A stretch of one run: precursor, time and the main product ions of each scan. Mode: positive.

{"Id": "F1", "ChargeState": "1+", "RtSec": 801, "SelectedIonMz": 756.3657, "mass": [224.089, 225.093, 226.094, 248.089, 249.093, 250.095, 251.099, 256.094, 257.099, 258.102, 264.085, 265.088, 292.080, 293.081, 294.087, 310.089, 311.093, 312.095, 313.097, 326.173, 327.176, 328.179, 329.182, 342.170, 343.172, 344.174, 353.156, 370.164, 371.167, 372.169, 373.171, 388.173, 389.177, 390.179, 391.181, 556.331], "rel": [5, 3, 2, 24, 21, 10, 3, 4, 4, 2, 4, 3, 4, 4, 2, 22, 27, 19, 5, 18, 25, 18, 6, 3, 4, 2, 2, 4, 4, 6, 2, 54, 100, 99, 53, 3]}

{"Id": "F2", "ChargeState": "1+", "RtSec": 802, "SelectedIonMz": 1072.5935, "mass": [122.115, 132.004, 151.934, 181.900, 202.081, 203.086, 215.069, 228.062, 246.072, 247.076, 256.095, 279.086, 280.087, 348.155, 349.155, 350.161, 364.145, 392.144, 393.147, 410.154, 411.158, 412.161, 445.511, 501.281, 502.288, 503.288, 685.433, 686.430, 687.435], "rel": [5, 11, 7, 7, 30, 9, 6, 7, 25, 6, 8, 24, 12, 45, 29, 7, 10, 12, 10, 100, 81, 21, 7, 20, 29, 19, 32, 85, 87]}

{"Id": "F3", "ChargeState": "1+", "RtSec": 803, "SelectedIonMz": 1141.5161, "mass": [132.004, 202.082, 215.068, 246.071, 256.094, 257.098, 270.071, 279.084, 280.087, 332.072, 348.155, 349.158, 364.149, 365.154, 392.144, 393.148, 410.155, 411.158], "rel": [5, 5, 3, 12, 12, 3, 2, 19, 6, 2, 53, 23, 9, 4, 15, 7, 100, 49]}

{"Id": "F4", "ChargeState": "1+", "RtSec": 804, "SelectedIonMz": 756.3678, "mass": [81.070, 224.090, 225.092, 248.090, 249.093, 250.094, 257.099, 264.085, 292.080, 293.083, 294.083, 310.089, 311.094, 312.094, 313.098, 326.172, 327.176, 328.179, 329.182, 342.168, 343.170, 344.176, 370.162, 371.165, 372.167, 373.169, 388.173, 389.177, 390.179, 390.232, 391.130, 391.181], "rel": [2, 9, 5, 23, 16, 7, 4, 2, 6, 3, 3, 24, 21, 16, 6, 15, 24, 16, 7, 3, 5, 2, 4, 6, 4, 4, 55, 100, 97, 3, 2, 50]}

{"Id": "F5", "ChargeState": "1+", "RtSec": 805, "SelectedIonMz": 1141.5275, "mass": [132.004, 202.081, 215.068, 246.072, 247.075, 256.095, 257.098, 279.084, 280.088, 348.155, 349.158, 364.149, 365.152, 392.145, 393.148, 410.155, 411.159], "rel": [4, 5, 4, 13, 2, 10, 4, 18, 6, 50, 22, 9, 4, 14, 9, 100, 51]}

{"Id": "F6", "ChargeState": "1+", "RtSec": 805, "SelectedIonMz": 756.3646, "mass": [81.071, 107.087, 109.102, 188.999, 224.090, 225.095, 226.096, 248.090, 248.113, 249.092, 250.095, 256.094, 257.100, 258.102, 266.091, 292.079, 293.081, 310.089, 311.093, 312.095, 313.098, 326.173, 327.176, 328.178, 329.182, 342.165, 343.170, 370.162, 371.168, 372.169, 388.173, 388.212, 389.177, 390.179, 391.181, 727.035], "rel": [5, 3, 3, 3, 4, 5, 3, 22, 2, 13, 7, 3, 2, 2, 2, 4, 3, 23, 23, 17, 4, 15, 22, 17, 5, 3, 3, 2, 5, 4, 52, 2, 100, 87, 43, 3]}

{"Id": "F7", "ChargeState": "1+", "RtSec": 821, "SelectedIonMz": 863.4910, "mass": [259.167, 303.156, 321.168, 583.325, 863.490], "rel": [4, 53, 1, 15, 100]}

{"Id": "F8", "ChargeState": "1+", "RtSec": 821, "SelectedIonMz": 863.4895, "mass": [81.070, 259.166, 303.156, 313.164, 583.323, 768.844, 863.490], "rel": [1, 3, 47, 1, 14, 1, 100]}

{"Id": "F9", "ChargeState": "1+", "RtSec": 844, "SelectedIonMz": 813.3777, "mass": [107.086, 139.037, 184.073, 192.026, 193.030, 252.085, 270.110, 271.113, 272.116, 386.158, 387.163, 388.165, 402.153, 418.183, 419.187, 420.188], "rel": [2, 4, 8, 23, 6, 4, 100, 53, 18, 7, 5, 4, 5, 13, 12, 7]}

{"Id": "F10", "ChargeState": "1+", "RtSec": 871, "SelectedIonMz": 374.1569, "mass": [81.071, 90.906, 109.102, 110.022, 191.068, 224.091, 297.108, 340.760, 374.155], "rel": [4, 3, 5, 3, 11, 6, 4, 4, 100]}

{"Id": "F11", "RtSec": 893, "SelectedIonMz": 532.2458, "mass": [224.089, 405.205, 415.188, 419.224, 428.196, 429.207, 430.214, 433.202, 444.231, 445.235, 446.205, 447.213, 458.245, 459.253, 461.191, 469.165, 470.174, 471.217, 473.231, 475.210, 476.218, 477.223, 484.188, 485.194, 486.237, 487.249, 488.254, 489.232, 499.213, 503.239, 504.252, 513.226, 514.236, 515.245, 517.220, 532.243], "rel": [1, 2, 1, 1, 1, 1, 2, 2, 3, 2, 1, 1, 1, 2, 8, 2, 1, 1, 2, 7, 19, 2, 3, 3, 2, 4, 2, 4, 23, 1, 10, 3, 47, 7, 2, 100]}

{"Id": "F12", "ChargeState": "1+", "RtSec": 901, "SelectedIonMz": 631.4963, "mass": [170.037, 226.099, 250.063, 282.160, 306.125, 362.188, 418.251, 474.313, 530.376, 586.439], "rel": [2, 5, 15, 4, 40, 38, 51, 100, 63, 83]}

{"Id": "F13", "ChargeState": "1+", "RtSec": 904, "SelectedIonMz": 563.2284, "mass": [417.209, 431.228, 458.209, 459.219, 471.180, 473.237, 475.248, 476.222, 486.205, 491.242, 501.229, 503.202, 519.239, 531.237, 545.215, 563.226], "rel": [2, 3, 2, 6, 3, 3, 3, 3, 6, 2, 100, 24, 24, 2, 3, 73]}

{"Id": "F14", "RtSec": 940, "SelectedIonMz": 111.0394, "mass": [78.999, 79.018, 83.050, 87.005, 88.005, 97.010, 100.011, 106.015], "rel": [3, 3, 19, 5, 100, 59, 17, 3]}

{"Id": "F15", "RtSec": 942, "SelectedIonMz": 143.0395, "mass": [70.013, 78.998, 79.019, 88.001, 88.024, 97.008, 97.029, 102.013, 118.968, 120.024], "rel": [12, 3, 100, 4, 55, 27, 3, 3, 2, 69]}

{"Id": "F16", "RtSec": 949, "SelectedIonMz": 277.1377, "mass": [84.960, 97.051, 127.073, 139.073, 151.073, 230.881, 230.957, 235.169, 248.892, 277.141], "rel": [5, 2, 28, 100, 16, 2, 3, 2, 3, 2]}

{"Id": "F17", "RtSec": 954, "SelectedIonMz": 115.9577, "mass": [70.066, 72.029, 74.932, 74.938, 75.027, 88.076, 92.949, 93.037, 110.959], "rel": [21, 4, 100, 42, 3, 3, 43, 20, 19]}

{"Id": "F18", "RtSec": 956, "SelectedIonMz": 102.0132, "mass": [70.013, 74.976, 78.998, 79.019, 88.024, 97.008], "rel": [18, 6, 4, 100, 53, 38]}

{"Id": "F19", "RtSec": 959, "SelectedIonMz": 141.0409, "mass": [76.999, 79.022, 86.004, 95.009, 98.014, 109.020, 116.972], "rel": [14, 9, 100, 48, 3, 6, 3]}

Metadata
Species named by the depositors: Streptomyces
Instrument: Q Exactive
Study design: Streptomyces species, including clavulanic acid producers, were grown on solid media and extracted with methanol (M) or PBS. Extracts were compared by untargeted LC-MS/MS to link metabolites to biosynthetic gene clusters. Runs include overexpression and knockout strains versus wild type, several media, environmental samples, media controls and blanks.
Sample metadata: extract: methanol
Study: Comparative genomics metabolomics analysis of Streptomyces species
